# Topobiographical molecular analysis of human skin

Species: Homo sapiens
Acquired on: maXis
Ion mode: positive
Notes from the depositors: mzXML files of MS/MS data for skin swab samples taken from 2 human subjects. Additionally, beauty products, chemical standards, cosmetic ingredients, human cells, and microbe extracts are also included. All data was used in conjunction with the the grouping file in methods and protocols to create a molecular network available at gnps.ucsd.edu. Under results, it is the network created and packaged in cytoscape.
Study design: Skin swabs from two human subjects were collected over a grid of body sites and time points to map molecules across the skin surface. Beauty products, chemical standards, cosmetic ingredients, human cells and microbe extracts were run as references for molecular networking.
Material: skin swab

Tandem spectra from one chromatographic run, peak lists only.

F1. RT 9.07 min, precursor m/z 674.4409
strong (>30%): 640.4427 640.9449 641.4465
medium (5-30%): 627.4691 641.9479 654.9339 655.9432 663.0086 663.9827 671.0043 671.4943 671.9807 672.4910 674.4454

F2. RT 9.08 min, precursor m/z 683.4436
strong (>30%): 640.4433 640.9440 641.4461 683.4345
medium (5-30%): 115.0726 640.2772 641.9431 642.4456 648.4111 657.4128 657.9138 658.4192 680.5095 680.9202

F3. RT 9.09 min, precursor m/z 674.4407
strong (>30%): 640.4435 640.9439
medium (5-30%): 627.4603 629.4491 634.4932 641.4493 641.9458 642.4424 654.9395 655.4382 671.4998 672.0022 672.4689 672.5175

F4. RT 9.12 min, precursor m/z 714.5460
strong (>30%): 640.4439 640.9450 714.5358
medium (5-30%): 637.9650 638.4841 641.4470 641.9694 710.9068 711.8961 712.0042 712.4156 712.5032 712.9168 713.0049

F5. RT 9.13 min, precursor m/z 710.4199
strong (>30%): 640.4450 640.9454 641.4499
medium (5-30%): 157.1242 173.1510 175.1325 215.1661 348.7578 636.5191 641.9496 679.4803 706.0289 706.5328 708.0154

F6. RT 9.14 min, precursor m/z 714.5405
strong (>30%): 640.4420 640.9457 714.5363
medium (5-30%): 117.0895 157.1232 637.9700 638.4777 641.4486 641.9474 706.0277 712.0031 712.4980 712.9069 713.0095

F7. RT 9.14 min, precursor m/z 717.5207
strong (>30%): 640.4431 640.9460 714.5340 715.0376 715.5387 717.5123
medium (5-30%): 117.0899 157.1204 158.1264 637.9668 638.4734 638.9699 641.4487 706.0320

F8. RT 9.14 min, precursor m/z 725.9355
strong (>30%): 640.4417 640.9462 641.4446
medium (5-30%): 117.0911 197.9588 641.9465 642.4519 648.9208 688.9082 723.5443
weak (<5%): 130.1025 187.1371 214.9641 639.4463

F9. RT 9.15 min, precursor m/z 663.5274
strong (>30%): 117.0896 173.1517 659.9606 663.5217
medium (5-30%): 231.1929 233.1811 626.9704 627.4670 629.4586 629.9569 655.9979 656.4935 660.4701 661.4684

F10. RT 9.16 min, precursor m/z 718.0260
strong (>30%): 640.4410 640.9391 714.5357 715.0363 715.5325 718.0163
medium (5-30%): 157.1189 637.9664 638.4714 641.4427 641.9431 706.5250 707.0309 716.0370

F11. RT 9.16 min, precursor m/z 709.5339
strong (>30%): 157.1196 640.4438 640.9382 709.5258
medium (5-30%): 115.0774 117.0904 173.1524 235.1601 365.1340 625.4244 641.4499 641.9456 670.4668 706.5180

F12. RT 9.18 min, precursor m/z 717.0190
strong (>30%): 714.5365 715.0396 717.0120
medium (5-30%): 157.1206 233.1706 430.2922 637.9670 640.4385 640.9471 706.5376 708.9992 713.0186 714.0126 715.4753
